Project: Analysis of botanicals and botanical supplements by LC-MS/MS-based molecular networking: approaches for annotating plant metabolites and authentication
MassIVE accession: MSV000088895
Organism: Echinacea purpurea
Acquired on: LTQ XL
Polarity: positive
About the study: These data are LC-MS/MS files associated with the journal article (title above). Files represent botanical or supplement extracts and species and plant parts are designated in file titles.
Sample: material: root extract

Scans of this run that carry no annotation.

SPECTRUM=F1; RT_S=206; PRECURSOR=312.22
m/z | RelativeIntensity [%]
:-: | :-:
126.89 | 3
132.98 | 26
144.79 | 9
162.79 | 19
180.13 | 3
190.13 | 2
222.35 | 5
225.88 | 2
258.88 | 18
266.25 | 3
270.37 | 3
271.11 | 3
276.15 | 2
280.22 | 10
281.09 | 4
283.20 | 3
294.35 | 46
294.96 | 100
//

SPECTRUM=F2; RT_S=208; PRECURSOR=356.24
m/z | RelativeIntensity [%]
:-: | :-:
135.97 | 5
147.94 | 5
153.91 | 7
155.93 | 13
207.98 | 18
226.02 | 100
227.12 | 6
244.12 | 38
245.08 | 6
266.07 | 6
267.04 | 25
267.98 | 58
284.07 | 25
285.05 | 7
285.99 | 6
338.16 | 56
339.12 | 5
356.23 | 21
//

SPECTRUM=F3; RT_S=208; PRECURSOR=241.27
m/z | RelativeIntensity [%]
:-: | :-:
112.93 | 25
114.00 | 9
114.91 | 8
127.97 | 2
130.94 | 18
155.96 | 92
173.03 | 100
196.00 | 9
199.08 | 26
223.00 | 7
224.13 | 2
//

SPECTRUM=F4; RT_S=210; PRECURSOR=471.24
m/z | RelativeIntensity [%]
:-: | :-:
162.98 | 30
275.17 | 6
291.20 | 11
307.14 | 10
309.01 | 26
317.17 | 9
325.08 | 9
333.21 | 13
335.15 | 52
339.19 | 100
356.21 | 7
357.28 | 5
385.03 | 5
427.15 | 24
435.23 | 6
440.65 | 6
453.26 | 42
454.25 | 9
//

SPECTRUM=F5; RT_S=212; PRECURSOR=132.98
m/z | RelativeIntensity [%]
:-: | :-:
70.87 | 22
86.02 | 4
86.90 | 8
88.92 | 100
90.82 | 7
96.93 | 2
104.92 | 17
114.89 | 47
120.87 | 2
133.01 | 7
//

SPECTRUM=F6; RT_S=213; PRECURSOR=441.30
m/z | RelativeIntensity [%]
:-: | :-:
200.98 | 18
202.99 | 17
259.08 | 27
278.17 | 8
279.20 | 46
288.78 | 12
309.13 | 15
317.34 | 11
321.08 | 12
355.14 | 9
379.44 | 11
381.05 | 24
397.24 | 100
411.19 | 20
423.24 | 70
423.98 | 10
426.20 | 21
441.24 | 29
//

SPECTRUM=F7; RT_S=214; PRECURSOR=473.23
m/z | RelativeIntensity [%]
:-: | :-:
203.06 | 4
275.07 | 4
293.12 | 7
311.11 | 30
335.12 | 56
341.21 | 100
411.16 | 3
413.12 | 3
427.21 | 3
429.22 | 10
455.25 | 25
//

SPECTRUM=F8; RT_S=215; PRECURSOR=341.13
m/z | RelativeIntensity [%]
:-: | :-:
160.96 | 3
162.94 | 3
178.94 | 20
186.98 | 3
201.06 | 3
202.98 | 100
270.98 | 4
309.09 | 12
311.09 | 3
313.05 | 5
323.18 | 19
325.17 | 6
//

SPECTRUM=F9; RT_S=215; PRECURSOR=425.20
m/z | RelativeIntensity [%]
:-: | :-:
185.21 | 9
263.18 | 24
274.95 | 7
293.06 | 100
294.12 | 16
324.26 | 6
333.13 | 19
340.81 | 10
363.35 | 14
365.24 | 26
367.12 | 10
369.44 | 13
379.01 | 6
381.20 | 19
394.13 | 7
397.11 | 6
407.29 | 32
425.25 | 28
//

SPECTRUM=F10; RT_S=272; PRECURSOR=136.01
m/z | RelativeIntensity [%]
:-: | :-:
66.62 | 1
79.86 | 2
90.86 | 9
92.81 | 10
93.86 | 2
107.08 | 4
107.98 | 30
117.97 | 26
118.98 | 36
135.93 | 100
//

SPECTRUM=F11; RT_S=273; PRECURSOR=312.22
m/z | RelativeIntensity [%]
:-: | :-:
133.00 | 19
144.97 | 4
149.04 | 3
162.84 | 16
180.04 | 3
248.19 | 2
253.89 | 3
258.74 | 5
271.01 | 3
280.09 | 2
294.80 | 100
//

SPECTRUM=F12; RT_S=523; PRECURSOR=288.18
m/z | RelativeIntensity [%]
:-: | :-:
92.98 | 3
135.27 | 11
135.91 | 100
202.14 | 4
270.14 | 49
//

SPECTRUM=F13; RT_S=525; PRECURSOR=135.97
m/z | RelativeIntensity [%]
:-: | :-:
78.86 | 3
90.54 | 2
92.71 | 2
93.88 | 9
107.00 | 2
107.99 | 24
117.87 | 12
119.13 | 1
136.01 | 100
//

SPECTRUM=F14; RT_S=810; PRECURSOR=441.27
m/z | RelativeIntensity [%]
:-: | :-:
227.04 | 4
245.09 | 3
271.11 | 6
289.10 | 6
309.23 | 12
355.31 | 11
367.76 | 3
379.18 | 5
397.25 | 100
423.23 | 12
//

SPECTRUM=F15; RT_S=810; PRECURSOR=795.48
m/z | RelativeIntensity [%]
:-: | :-:
467.31 | 3
468.55 | 3
469.30 | 4
501.23 | 4
502.18 | 3
503.24 | 9
615.30 | 10
647.32 | 12
648.20 | 25
649.30 | 100
650.36 | 8
795.41 | 3
//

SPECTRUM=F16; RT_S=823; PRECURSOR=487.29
m/z | RelativeIntensity [%]
:-: | :-:
275.25 | 4
307.23 | 4
317.12 | 5
325.12 | 11
333.14 | 6
335.08 | 56
355.22 | 100
356.27 | 16
397.36 | 5
415.14 | 4
424.42 | 6
440.91 | 8
445.79 | 32
451.20 | 6
469.22 | 43
470.13 | 5
478.94 | 5
487.38 | 90
//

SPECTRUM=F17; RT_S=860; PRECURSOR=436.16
m/z | RelativeIntensity [%]
:-: | :-:
135.05 | 4
152.98 | 8
172.87 | 4
213.03 | 8
231.07 | 11
249.04 | 15
259.14 | 4
276.96 | 12
357.28 | 3
364.01 | 2
365.04 | 19
382.37 | 7
383.11 | 24
400.50 | 10
401.15 | 100
418.98 | 57
427.80 | 2
//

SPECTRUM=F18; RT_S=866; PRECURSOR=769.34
m/z | RelativeIntensity [%]
:-: | :-:
374.19 | 4
392.08 | 11
419.19 | 5
439.07 | 4
505.07 | 4
541.23 | 5
543.41 | 5
559.26 | 5
571.14 | 11
572.26 | 28
573.24 | 31
585.42 | 5
589.30 | 100
607.33 | 16
649.37 | 6
721.38 | 33
739.39 | 27
751.37 | 5
//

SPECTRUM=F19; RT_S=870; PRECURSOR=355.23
m/z | RelativeIntensity [%]
:-: | :-:
175.00 | 15
193.06 | 14
201.07 | 2
267.02 | 100
284.92 | 11
337.09 | 4
339.07 | 4
//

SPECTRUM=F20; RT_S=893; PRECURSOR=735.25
m/z | RelativeIntensity [%]
:-: | :-:
363.15 | 3
487.25 | 24
525.36 | 17
529.18 | 23
573.24 | 30
649.26 | 4
691.31 | 100
//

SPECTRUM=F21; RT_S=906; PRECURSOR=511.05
m/z | RelativeIntensity [%]
:-: | :-:
172.98 | 3
177.01 | 2
184.91 | 5
199.02 | 10
317.12 | 12
331.17 | 3
335.08 | 35
349.12 | 100
//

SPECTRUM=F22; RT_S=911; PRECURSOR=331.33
m/z | RelativeIntensity [%]
:-: | :-:
125.12 | 1
216.93 | 1
229.17 | 3
250.85 | 1
255.21 | 1
270.09 | 4
271.07 | 1
273.21 | 14
285.23 | 2
285.97 | 1
287.33 | 2
289.19 | 1
289.94 | 6
299.35 | 2
301.14 | 1
313.06 | 15
322.89 | 1
331.24 | 100
//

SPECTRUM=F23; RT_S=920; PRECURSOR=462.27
m/z | RelativeIntensity [%]
:-: | :-:
255.31 | 7
265.64 | 4
284.20 | 100
300.17 | 89
301.16 | 3
342.27 | 14
343.47 | 3
360.95 | 4
389.23 | 15
389.85 | 4
419.36 | 3
423.86 | 3
426.38 | 6
443.72 | 3
444.35 | 18
445.22 | 7
450.81 | 6
462.25 | 10
//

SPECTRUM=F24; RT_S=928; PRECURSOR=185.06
m/z | RelativeIntensity [%]
:-: | :-:
82.84 | 4
94.94 | 3
96.87 | 10
98.93 | 3
106.13 | 16
110.98 | 4
121.00 | 64
125.01 | 3
127.04 | 3
138.93 | 100
143.06 | 5
143.78 | 10
149.16 | 38
157.01 | 37
164.48 | 11
167.06 | 55
169.96 | 17
185.13 | 49
//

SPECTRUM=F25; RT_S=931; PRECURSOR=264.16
m/z | RelativeIntensity [%]
:-: | :-:
90.83 | 6
104.93 | 7
106.88 | 4
108.97 | 3
118.98 | 13
121.04 | 7
122.97 | 3
130.99 | 10
142.18 | 7
145.03 | 16
146.99 | 46
148.96 | 3
156.06 | 4
162.99 | 12
165.08 | 6
173.10 | 13
190.87 | 70
246.21 | 100
//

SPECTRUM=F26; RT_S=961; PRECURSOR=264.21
m/z | RelativeIntensity [%]
:-: | :-:
104.92 | 25
106.93 | 19
109.01 | 9
118.95 | 24
121.00 | 6
131.00 | 25
132.95 | 70
134.87 | 9
144.96 | 64
147.07 | 17
148.98 | 48
162.98 | 15
173.04 | 35
190.21 | 13
190.93 | 100
205.17 | 9
222.17 | 16
246.11 | 51
//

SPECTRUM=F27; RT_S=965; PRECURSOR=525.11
m/z | RelativeIntensity [%]
:-: | :-:
198.99 | 19
216.96 | 3
259.09 | 3
331.07 | 26
349.05 | 100
//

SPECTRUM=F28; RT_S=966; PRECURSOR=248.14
m/z | RelativeIntensity [%]
:-: | :-:
105.08 | 7
107.97 | 15
130.79 | 6
133.02 | 23
135.14 | 17
147.05 | 17
148.99 | 13
157.00 | 10
164.94 | 9
174.79 | 14
188.06 | 12
190.26 | 19
191.80 | 20
202.00 | 9
206.96 | 100
220.29 | 15
230.19 | 63
248.21 | 19
//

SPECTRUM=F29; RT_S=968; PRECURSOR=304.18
m/z | RelativeIntensity [%]
:-: | :-:
164.15 | 12
174.21 | 7
189.15 | 13
193.98 | 19
215.92 | 10
223.63 | 23
226.97 | 17
229.93 | 27
231.16 | 38
244.06 | 16
254.00 | 10
260.11 | 80
263.14 | 15
268.24 | 7
283.21 | 37
286.24 | 100
288.11 | 16
304.40 | 13
//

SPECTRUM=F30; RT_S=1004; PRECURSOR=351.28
m/z | RelativeIntensity [%]
:-: | :-:
149.23 | 9
193.09 | 4
195.07 | 11
235.11 | 16
236.92 | 6
253.00 | 11
265.13 | 5
281.15 | 40
285.31 | 6
291.10 | 11
293.18 | 30
307.07 | 8
309.87 | 3
315.05 | 8
319.09 | 4
321.32 | 4
333.29 | 100
342.86 | 14
//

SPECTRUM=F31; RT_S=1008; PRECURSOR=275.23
m/z | RelativeIntensity [%]
:-: | :-:
104.96 | 7
119.00 | 13
130.99 | 9
132.91 | 19
145.13 | 15
146.95 | 17
159.04 | 17
161.02 | 11
171.09 | 9
173.04 | 16
183.07 | 9
187.10 | 7
196.99 | 9
215.13 | 7
229.21 | 24
239.16 | 52
247.23 | 11
257.23 | 100
//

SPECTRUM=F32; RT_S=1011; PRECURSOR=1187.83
m/z | RelativeIntensity [%]
:-: | :-:
622.03 | 3
699.60 | 11
771.74 | 10
966.95 | 29
1066.95 | 100
1069.01 | 6
1072.64 | 9
1087.60 | 77
1178.43 | 18
//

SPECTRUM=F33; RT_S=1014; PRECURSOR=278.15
m/z | RelativeIntensity [%]
:-: | :-:
118.94 | 10
131.00 | 9
133.00 | 12
143.02 | 18
148.86 | 15
158.97 | 23
160.95 | 31
163.11 | 11
177.08 | 8
186.01 | 24
186.93 | 38
204.13 | 42
205.10 | 11
222.15 | 23
236.29 | 29
242.28 | 7
250.21 | 9
260.21 | 100
//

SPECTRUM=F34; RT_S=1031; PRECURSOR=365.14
m/z | RelativeIntensity [%]
:-: | :-:
201.21 | 5
203.04 | 6
229.19 | 5
241.33 | 11
249.13 | 5
273.28 | 14
277.32 | 4
283.26 | 9
291.10 | 7
292.00 | 5
305.04 | 12
307.09 | 14
319.04 | 13
329.04 | 10
333.09 | 100
335.28 | 5
347.27 | 74
355.90 | 11
//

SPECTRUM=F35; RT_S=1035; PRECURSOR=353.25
m/z | RelativeIntensity [%]
:-: | :-:
181.02 | 5
193.11 | 7
195.13 | 13
211.31 | 5
219.60 | 3
235.12 | 18
253.09 | 7
255.16 | 4
264.95 | 4
271.07 | 3
293.17 | 8
295.17 | 12
307.06 | 7
312.15 | 10
317.40 | 11
321.22 | 3
323.29 | 4
335.22 | 100
//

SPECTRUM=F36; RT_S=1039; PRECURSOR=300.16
m/z | RelativeIntensity [%]
:-: | :-:
131.95 | 7
148.06 | 16
199.14 | 6
213.25 | 6
231.94 | 20
237.94 | 9
240.19 | 6
244.08 | 17
249.67 | 26
254.09 | 15
256.37 | 11
257.50 | 19
258.30 | 25
272.09 | 13
282.11 | 100
283.74 | 19
285.37 | 14
290.84 | 8
//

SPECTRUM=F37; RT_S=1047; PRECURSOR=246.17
m/z | RelativeIntensity [%]
:-: | :-:
82.81 | 19
90.90 | 38
104.95 | 11
114.98 | 18
116.96 | 30
118.91 | 45
128.08 | 11
129.02 | 31
130.86 | 7
144.87 | 65
146.94 | 60
172.01 | 10
173.03 | 27
182.02 | 100
183.09 | 51
190.03 | 15
218.30 | 14
227.99 | 14
//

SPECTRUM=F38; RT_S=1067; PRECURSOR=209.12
m/z | RelativeIntensity [%]
:-: | :-:
82.92 | 5
92.93 | 6
96.96 | 4
106.96 | 4
108.90 | 4
110.91 | 4
124.94 | 14
134.99 | 9
137.00 | 3
148.99 | 3
152.96 | 100
162.97 | 4
167.05 | 8
176.94 | 19
181.09 | 18
191.05 | 8
193.08 | 5
209.08 | 4
//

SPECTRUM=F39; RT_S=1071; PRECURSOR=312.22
m/z | RelativeIntensity [%]
:-: | :-:
158.88 | 10
198.15 | 10
204.15 | 17
206.33 | 14
209.07 | 14
209.89 | 12
220.07 | 40
224.28 | 42
232.63 | 9
234.19 | 44
256.31 | 30
267.11 | 10
268.10 | 12
271.17 | 17
284.19 | 14
294.02 | 100
299.82 | 18
312.24 | 12
//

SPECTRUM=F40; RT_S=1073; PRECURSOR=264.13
m/z | RelativeIntensity [%]
:-: | :-:
90.98 | 6
104.91 | 31
106.96 | 15
118.95 | 23
120.88 | 8
130.98 | 20
132.97 | 72
134.99 | 8
144.94 | 63
146.91 | 21
148.02 | 6
149.02 | 54
163.02 | 16
173.03 | 47
190.94 | 100
218.27 | 6
222.18 | 10
246.16 | 41
//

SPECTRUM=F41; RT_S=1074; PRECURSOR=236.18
m/z | RelativeIntensity [%]
:-: | :-:
78.91 | 4
90.92 | 4
106.96 | 7
116.98 | 12
118.99 | 2
132.83 | 3
134.95 | 14
144.99 | 5
162.99 | 100
167.17 | 9
179.94 | 5
218.20 | 9
//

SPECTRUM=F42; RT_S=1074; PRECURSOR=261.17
m/z | RelativeIntensity [%]
:-: | :-:
115.86 | 12
131.01 | 16
144.98 | 12
145.91 | 14
149.04 | 18
160.01 | 19
162.12 | 16
177.14 | 22
186.96 | 29
197.21 | 12
202.94 | 20
204.21 | 19
206.14 | 14
210.92 | 27
217.06 | 18
219.14 | 18
243.17 | 81
261.16 | 100
//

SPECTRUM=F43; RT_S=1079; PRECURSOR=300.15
m/z | RelativeIntensity [%]
:-: | :-:
122.82 | 4
142.93 | 63
154.12 | 7
168.13 | 12
180.08 | 4
197.10 | 4
199.11 | 4
213.07 | 4
227.10 | 96
258.39 | 3
259.00 | 4
264.08 | 17
272.17 | 10
282.07 | 100
282.94 | 5
284.20 | 3
291.23 | 8
300.22 | 4
//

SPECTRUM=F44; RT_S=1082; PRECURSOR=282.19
m/z | RelativeIntensity [%]
:-: | :-:
134.05 | 43
138.00 | 13
142.86 | 65
148.98 | 14
167.30 | 10
200.27 | 12
205.05 | 60
210.22 | 42
211.10 | 17
222.35 | 24
224.78 | 10
246.07 | 10
250.16 | 100
264.19 | 71
265.98 | 22
267.03 | 36
273.02 | 18
282.38 | 21
//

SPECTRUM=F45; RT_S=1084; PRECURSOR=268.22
m/z | RelativeIntensity [%]
:-: | :-:
120.69 | 10
134.91 | 15
136.96 | 15
147.03 | 92
148.88 | 8
163.11 | 11
175.97 | 9
176.95 | 11
180.06 | 7
204.25 | 51
205.12 | 96
208.01 | 8
211.11 | 9
227.13 | 17
239.17 | 15
250.17 | 100
252.10 | 15
253.05 | 18
//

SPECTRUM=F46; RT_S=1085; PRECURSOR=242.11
m/z | RelativeIntensity [%]
:-: | :-:
114.95 | 12
117.00 | 21
126.86 | 12
127.92 | 70
129.00 | 20
130.99 | 8
140.94 | 8
142.91 | 76
145.08 | 53
153.06 | 18
158.06 | 7
160.93 | 18
170.98 | 100
172.10 | 7
186.07 | 21
200.00 | 9
214.16 | 15
240.05 | 27
//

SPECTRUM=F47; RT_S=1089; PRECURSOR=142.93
m/z | RelativeIntensity [%]
:-: | :-:
114.92 | 12
124.93 | 2
127.03 | 21
127.96 | 100
143.00 | 11
//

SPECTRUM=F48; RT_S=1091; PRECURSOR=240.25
m/z | RelativeIntensity [%]
:-: | :-:
70.95 | 5
80.94 | 12
83.01 | 17
84.87 | 8
94.95 | 70
97.03 | 12
108.92 | 100
122.90 | 18
134.93 | 12
158.07 | 7
165.07 | 7
166.87 | 8
183.06 | 88
198.22 | 6
199.13 | 4
211.96 | 10
222.05 | 11
240.15 | 78
//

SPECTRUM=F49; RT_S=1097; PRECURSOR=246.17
m/z | RelativeIntensity [%]
:-: | :-:
73.92 | 7
90.85 | 12
104.97 | 17
118.97 | 18
130.91 | 11
133.01 | 4
142.98 | 5
145.02 | 100
146.94 | 80
151.99 | 4
154.04 | 5
172.42 | 4
173.20 | 23
176.01 | 6
190.06 | 9
192.04 | 6
218.09 | 7
228.17 | 10
//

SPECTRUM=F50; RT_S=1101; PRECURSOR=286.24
m/z | RelativeIntensity [%]
:-: | :-:
160.99 | 10
169.95 | 5
184.92 | 19
188.99 | 5
198.26 | 11
202.10 | 10
212.98 | 24
216.32 | 7
224.77 | 10
230.00 | 8
240.16 | 46
241.22 | 100
244.22 | 16
245.00 | 8
246.11 | 19
268.28 | 67
269.90 | 41
286.34 | 9
//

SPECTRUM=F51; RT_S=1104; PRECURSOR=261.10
m/z | RelativeIntensity [%]
:-: | :-:
104.86 | 12
116.96 | 13
129.04 | 16
139.00 | 45
142.83 | 12
145.01 | 20
146.95 | 11
182.18 | 12
186.00 | 20
187.04 | 16
190.31 | 13
196.06 | 14
215.24 | 11
231.33 | 11
232.95 | 13
242.06 | 28
243.20 | 67
261.08 | 100
//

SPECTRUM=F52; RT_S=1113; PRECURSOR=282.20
m/z | RelativeIntensity [%]
:-: | :-:
134.05 | 57
135.97 | 18
137.16 | 19
146.98 | 93
149.00 | 14
162.02 | 15
204.54 | 17
205.14 | 40
211.20 | 30
226.14 | 13
238.20 | 44
241.18 | 14
250.08 | 43
264.12 | 100
266.15 | 79
267.02 | 22
273.74 | 14
282.19 | 26
//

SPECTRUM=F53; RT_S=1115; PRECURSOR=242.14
m/z | RelativeIntensity [%]
:-: | :-:
114.93 | 9
116.91 | 30
126.91 | 16
127.94 | 78
141.05 | 30
143.00 | 100
144.07 | 8
145.03 | 25
158.07 | 16
159.01 | 7
169.04 | 29
170.94 | 35
171.99 | 8
185.96 | 56
188.14 | 7
199.09 | 15
200.11 | 7
214.15 | 38
//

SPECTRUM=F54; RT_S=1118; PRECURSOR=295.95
m/z | RelativeIntensity [%]
:-: | :-:
165.04 | 9
181.26 | 11
190.94 | 14
207.09 | 10
208.09 | 16
219.04 | 25
222.11 | 46
225.17 | 9
231.94 | 13
235.24 | 20
237.05 | 22
239.23 | 17
246.19 | 15
249.18 | 11
264.28 | 100
275.00 | 9
277.40 | 46
278.30 | 36
//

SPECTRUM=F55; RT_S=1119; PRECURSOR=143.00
m/z | RelativeIntensity [%]
:-: | :-:
101.90 | 4
114.90 | 11
124.95 | 4
126.84 | 11
127.84 | 100
143.01 | 17
//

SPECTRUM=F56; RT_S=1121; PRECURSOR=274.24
m/z | RelativeIntensity [%]
:-: | :-:
85.90 | 3
116.98 | 8
127.93 | 12
132.97 | 5
143.04 | 19
145.01 | 17
157.15 | 4
161.03 | 19
171.00 | 24
171.99 | 7
173.04 | 3
186.96 | 26
188.25 | 4
189.05 | 3
200.08 | 11
228.21 | 4
256.07 | 100
257.19 | 10
//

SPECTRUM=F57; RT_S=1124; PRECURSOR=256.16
m/z | RelativeIntensity [%]
:-: | :-:
114.97 | 17
117.01 | 13
128.02 | 55
128.98 | 46
142.99 | 43
145.01 | 22
152.96 | 24
154.99 | 29
156.00 | 14
157.06 | 38
170.99 | 100
172.00 | 20
185.04 | 22
186.08 | 14
188.11 | 15
200.10 | 61
228.20 | 13
254.15 | 16
//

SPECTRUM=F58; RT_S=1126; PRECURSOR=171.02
m/z | RelativeIntensity [%]
:-: | :-:
88.92 | 7
92.98 | 2
114.97 | 14
124.96 | 4
126.99 | 8
127.95 | 83
128.97 | 20
129.86 | 3
141.01 | 8
142.93 | 100
150.45 | 3
152.87 | 66
156.15 | 7
171.00 | 10
//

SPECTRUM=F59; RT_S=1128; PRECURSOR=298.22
m/z | RelativeIntensity [%]
:-: | :-:
122.97 | 20
151.16 | 14
165.94 | 10
186.04 | 15
197.02 | 99
205.13 | 19
214.03 | 11
221.10 | 12
225.74 | 16
228.26 | 12
237.10 | 12
256.87 | 12
262.36 | 21
269.99 | 17
280.20 | 53
281.13 | 12
282.11 | 46
298.23 | 100
//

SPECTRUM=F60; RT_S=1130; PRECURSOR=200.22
m/z | RelativeIntensity [%]
:-: | :-:
70.89 | 30
73.94 | 10
74.92 | 9
84.95 | 22
88.29 | 19
117.97 | 14
129.06 | 13
140.94 | 12
142.88 | 8
145.10 | 12
157.03 | 20
158.04 | 26
158.97 | 31
172.06 | 24
173.22 | 13
181.95 | 52
183.01 | 11
200.22 | 100
//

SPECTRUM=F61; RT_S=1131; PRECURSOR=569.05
m/z | RelativeIntensity [%]
:-: | :-:
185.03 | 16
260.77 | 10
274.10 | 13
296.21 | 100
367.99 | 12
409.24 | 14
469.31 | 21
482.32 | 18
489.47 | 10
511.11 | 15
523.15 | 17
524.26 | 20
532.14 | 16
533.32 | 17
550.37 | 60
551.47 | 75
560.13 | 22
569.44 | 59
//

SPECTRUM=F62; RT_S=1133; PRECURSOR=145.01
m/z | RelativeIntensity [%]
:-: | :-:
78.87 | 3
90.75 | 3
102.75 | 3
103.85 | 35
105.05 | 7
114.95 | 2
116.94 | 100
126.90 | 18
128.85 | 3
129.88 | 28
140.97 | 3
144.97 | 47
//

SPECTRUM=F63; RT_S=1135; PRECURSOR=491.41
m/z | RelativeIntensity [%]
:-: | :-:
217.05 | 31
244.47 | 24
245.20 | 35
261.19 | 31
271.09 | 21
273.12 | 42
289.10 | 54
291.21 | 27
299.16 | 43
316.02 | 22
317.25 | 61
345.15 | 87
372.23 | 23
390.17 | 27
417.19 | 40
418.23 | 100
463.33 | 31
473.35 | 41
//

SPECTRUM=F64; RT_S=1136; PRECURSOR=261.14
m/z | RelativeIntensity [%]
:-: | :-:
95.06 | 12
104.90 | 13
119.13 | 13
147.99 | 16
173.01 | 21
178.97 | 13
187.01 | 11
189.07 | 12
201.77 | 21
203.11 | 27
215.24 | 14
218.16 | 11
219.27 | 34
232.97 | 52
243.02 | 68
246.21 | 33
246.99 | 16
261.06 | 100
//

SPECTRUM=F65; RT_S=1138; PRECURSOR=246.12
m/z | RelativeIntensity [%]
:-: | :-:
90.89 | 44
102.89 | 18
105.01 | 29
114.84 | 41
116.91 | 29
118.89 | 49
131.00 | 23
140.00 | 68
144.96 | 88
146.50 | 14
147.12 | 62
162.02 | 18
172.14 | 20
173.02 | 100
190.10 | 31
202.06 | 16
209.51 | 18
228.07 | 21
//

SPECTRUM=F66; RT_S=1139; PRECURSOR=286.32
m/z | RelativeIntensity [%]
:-: | :-:
105.83 | 10
150.13 | 11
170.93 | 11
187.02 | 11
189.11 | 13
190.25 | 6
209.75 | 9
213.30 | 9
215.75 | 11
226.19 | 15
230.09 | 11
240.17 | 19
244.00 | 15
257.25 | 7
258.34 | 17
268.14 | 100
270.26 | 11
286.13 | 32
//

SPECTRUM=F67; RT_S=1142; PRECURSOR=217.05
m/z | RelativeIntensity [%]
:-: | :-:
122.98 | 11
128.92 | 12
132.93 | 20
143.04 | 27
146.90 | 37
154.92 | 18
156.95 | 15
158.99 | 27
161.13 | 43
171.13 | 11
173.16 | 32
175.02 | 60
189.08 | 64
195.57 | 11
196.56 | 12
199.07 | 73
201.99 | 15
217.16 | 100
//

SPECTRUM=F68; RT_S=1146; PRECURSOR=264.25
m/z | RelativeIntensity [%]
:-: | :-:
104.97 | 15
106.92 | 11
109.00 | 3
119.03 | 13
120.93 | 3
130.92 | 24
132.89 | 44
145.09 | 34
147.06 | 13
149.03 | 38
163.01 | 14
173.10 | 27
182.00 | 3
190.91 | 100
206.16 | 3
222.13 | 13
228.32 | 4
246.24 | 24
//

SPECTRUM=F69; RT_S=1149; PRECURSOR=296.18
m/z | RelativeIntensity [%]
:-: | :-:
88.12 | 18
94.77 | 18
190.96 | 24
203.13 | 100
210.07 | 19
218.20 | 16
219.18 | 51
236.19 | 26
238.21 | 27
250.14 | 19
254.53 | 34
260.16 | 17
264.16 | 48
265.74 | 26
274.67 | 16
278.17 | 89
279.16 | 26
296.37 | 47
//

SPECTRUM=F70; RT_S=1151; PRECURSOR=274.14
m/z | RelativeIntensity [%]
:-: | :-:
104.97 | 5
116.99 | 7
127.93 | 26
130.91 | 11
132.98 | 7
141.01 | 7
142.95 | 30
144.97 | 7
159.00 | 11
161.00 | 7
162.95 | 6
186.02 | 7
187.00 | 8
196.03 | 16
197.04 | 15
220.16 | 5
244.15 | 36
256.12 | 100
//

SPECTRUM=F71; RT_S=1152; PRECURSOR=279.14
m/z | RelativeIntensity [%]
:-: | :-:
147.22 | 2
148.95 | 2
200.95 | 100
202.00 | 10
219.12 | 6
221.07 | 5
223.12 | 2
250.85 | 3
261.08 | 8
279.11 | 47
//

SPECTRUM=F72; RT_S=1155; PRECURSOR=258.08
m/z | RelativeIntensity [%]
:-: | :-:
117.00 | 36
118.88 | 10
128.99 | 19
131.06 | 34
142.96 | 20
144.16 | 9
144.97 | 19
157.10 | 35
159.08 | 24
160.03 | 9
166.94 | 7
174.00 | 13
176.01 | 100
185.03 | 34
188.11 | 11
201.97 | 79
230.15 | 18
240.32 | 11
//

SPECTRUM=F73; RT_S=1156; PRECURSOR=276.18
m/z | RelativeIntensity [%]
:-: | :-:
116.96 | 5
128.81 | 4
131.00 | 4
142.98 | 3
145.02 | 16
157.16 | 3
159.85 | 4
160.96 | 6
163.07 | 3
173.02 | 5
175.97 | 18
188.15 | 10
189.10 | 4
202.10 | 11
216.07 | 3
226.23 | 3
244.18 | 3
258.17 | 100
//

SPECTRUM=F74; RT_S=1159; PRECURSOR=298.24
m/z | RelativeIntensity [%]
:-: | :-:
141.14 | 5
201.13 | 5
204.05 | 7
210.83 | 6
226.19 | 5
242.38 | 12
251.76 | 13
256.02 | 7
257.17 | 19
262.36 | 10
266.38 | 7
270.31 | 9
271.03 | 15
280.25 | 100
281.82 | 77
283.20 | 9
284.15 | 11
298.19 | 35
//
